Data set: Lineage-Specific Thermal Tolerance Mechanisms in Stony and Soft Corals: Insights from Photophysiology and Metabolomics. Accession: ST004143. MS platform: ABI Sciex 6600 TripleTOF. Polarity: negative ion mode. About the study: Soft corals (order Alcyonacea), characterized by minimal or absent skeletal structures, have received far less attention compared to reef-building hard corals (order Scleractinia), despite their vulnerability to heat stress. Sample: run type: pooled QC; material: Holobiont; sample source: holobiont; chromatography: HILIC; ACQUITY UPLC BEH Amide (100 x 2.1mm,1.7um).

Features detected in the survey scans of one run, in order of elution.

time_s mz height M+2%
68 325.068 1.7e6 -
69 594.342 1.6e7 -
69 550.315 1.5e7 -
69 505.203 1.3e7 -
69 198.041 7.4e6 -
69 261.062 6.9e6 -
69 811.563 5.8e6 -
69 79.957 5.7e6 -
69 634.472 5.7e6 -
69 148.052 5.6e6 -
69 285.073 5.5e6 -
69 101.321 4.8e6 -
69 155.035 4.1e6 -
69 552.284 3.3e6 -
69 633.352 3.2e6 -
69 592.327 2.9e6 -
69 126.905 2.6e6 -
69 94.030 2.5e6 -
69 161.995 2.4e6 -
69 247.073 2.1e6 -
69 223.134 2.1e6 -
69 267.099 2.1e6 -
69 554.298 2.1e6 -
69 429.279 1.9e6 -
69 78.959 1.9e6 -
69 323.089 1.9e6 -
69 88.004 1.8e6 -
69 642.216 1.7e6 -
69 138.944 1.6e6 -
69 179.046 1.5e6 -
69 101.571 1.2e6 -
69 124.040 9.8e6 -
69 839.498 7.5e6 -
69 109.004 6.6e6 -
69 75.009 3.6e6 -
69 251.165 3.5e6 -
69 771.518 3.4e6 -
69 152.035 3.2e6 -
69 578.311 2.7e6 -
69 805.514 2.7e6 -
69 757.503 2.6e6 -
69 136.943 2.4e6 -
69 797.547 2.3e6 -
69 80.014 2.1e6 -
69 154.051 2.1e6 -
69 192.030 2.1e6 -
69 279.197 2.0e6 -
69 783.532 1.9e6 -
69 207.041 1.7e6 -
69 146.000 1.4e6 -
69 184.993 1.4e6 -
70 793.514 1.2e7 -
70 103.015 1.1e7 -
70 435.289 8.6e6 -
70 110.025 7.1e6 -
70 269.212 6.4e6 -
70 813.483 5.3e6 -
70 789.482 4.7e6 -
70 140.986 3.4e6 -
70 241.072 3.1e6 -
70 125.061 3.1e6 -
70 491.187 2.6e6 -
70 121.017 2.5e6 -
70 85.029 2.3e6 -
70 608.322 2.2e6 -
70 363.231 2.2e6 -
70 234.041 1.7e6 -
70 494.179 1.7e6 -
70 217.072 1.7e6 -
70 729.324 1.5e6 -
70 1067.541 1.4e6 -
70 190.051 1.3e6 -
71 510.173 7.9e6 -
71 168.030 7.8e6 -
71 309.207 7.6e6 -
71 307.192 6.5e6 -
71 276.088 4.6e6 -
71 477.126 3.7e6 -
71 580.326 3.3e6 -
71 117.046 2.9e6 -
71 339.084 2.2e6 -
71 1069.554 1.7e6 -
71 153.019 1.5e6 -
71 817.513 9.4e6 -
71 311.223 4.8e6 -
71 106.005 4.3e6 -
71 125.996 4.1e6 -
71 481.158 3.3e6 -
71 726.553 3.2e6 -
71 167.108 1.9e6 -
71 949.593 1.7e6 -
71 625.269 1.6e6 -
71 84.009 1.4e6 -
71 952.686 1.3e6 -
71 185.011 1.3e6 -
71 110.940 1.2e6 -
71 181.034 1.2e6 -
72 128.968 8.7e6 -
72 384.104 3.2e6 -
72 566.311 2.6e6 -
72 790.486 2.4e6 -
72 253.072 2.1e6 -
72 84.830 2.0e6 -
72 461.290 2.0e6 -
72 156.030 1.9e6 -
72 119.025 1.7e6 -
72 739.456 1.4e6 -
72 738.248 1.3e6 -
72 85.166 1.0e6 -
72 480.108 9.7e5 -
72 224.057 9.0e5 -
73 264.088 6.9e6 -
73 452.350 4.8e6 -
73 303.099 3.2e6 -
73 477.172 2.9e6 -
73 391.181 2.8e6 -
73 331.192 2.5e6 -
73 289.047 2.2e6 -
73 466.365 2.0e6 -
73 403.136 1.4e6 -
73 84.028 1.4e6 -
73 289.181 1.1e6 -
73 393.301 1.0e6 -
73 492.141 8.1e5 -
73 792.502 8.3e6 -
73 574.433 7.9e6 -
73 337.239 2.4e6 -
73 310.211 1.6e6 -
73 727.557 1.4e6 -
73 724.232 1.2e6 -
73 439.354 1.1e6 -
73 245.013 9.8e5 -
73 181.016 8.1e5 -
74 389.164 5.4e6 -
74 425.339 3.1e6 -
74 768.488 2.8e6 -
74 551.164 2.7e6 -
74 193.051 2.6e6 -
74 129.970 1.4e6 -
74 454.374 1.1e6 -
75 387.148 6.5e6 -
75 311.187 6.1e6 -
75 479.106 5.1e6 -
75 401.120 2.1e6 -
75 599.185 1.7e6 -
75 391.212 1.6e6 -
75 414.116 1.0e6 -
75 164.010 7.6e5 -
75 222.041 7.4e5 -
75 428.131 1.6e7 -
75 73.029 6.5e6 -
75 337.035 5.9e6 -
75 383.109 2.8e6 -
75 537.148 1.7e6 -
75 845.583 1.3e6 -
75 193.062 1.0e6 -
75 312.977 8.2e5 -
75 231.088 7.4e5 -
75 144.057 7.3e5 -
76 304.068 1.1e7 -
76 137.036 9.5e6 -
76 213.052 7.1e6 -
76 196.062 6.7e6 -
76 478.147 1.4e6 -
76 608.185 1.2e6 -
76 979.541 1.0e6 -
76 580.288 8.0e5 -
77 321.109 9.0e6 -
77 99.009 5.4e6 -
77 180.034 3.2e6 -
77 767.328 2.8e6 -
77 613.201 2.5e6 -
77 900.642 2.0e6 -
77 496.133 1.5e6 -
77 499.132 1.1e6 -
77 123.009 9.6e5 -
77 176.010 8.9e5 -
77 138.971 8.0e5 -
77 692.460 8.7e6 -
77 844.579 2.8e6 -
77 240.051 2.7e6 -
77 610.407 1.3e6 -
77 830.563 1.2e6 -
77 575.252 8.7e5 -
77 994.581 8.3e5 -
77 770.274 7.1e5 -
78 199.134 7.0e6 -
78 207.045 6.9e6 -
78 277.051 3.2e6 -
78 219.066 9.6e5 -
78 236.032 7.2e5 -
78 197.057 2.3e6 -
78 134.895 1.9e6 -
78 118.023 1.8e6 -
78 170.997 1.2e6 -
78 751.467 1.1e6 -
78 257.028 1.1e6 -
78 169.016 9.5e5 -
78 86.001 9.1e5 -
78 270.062 7.8e5 -
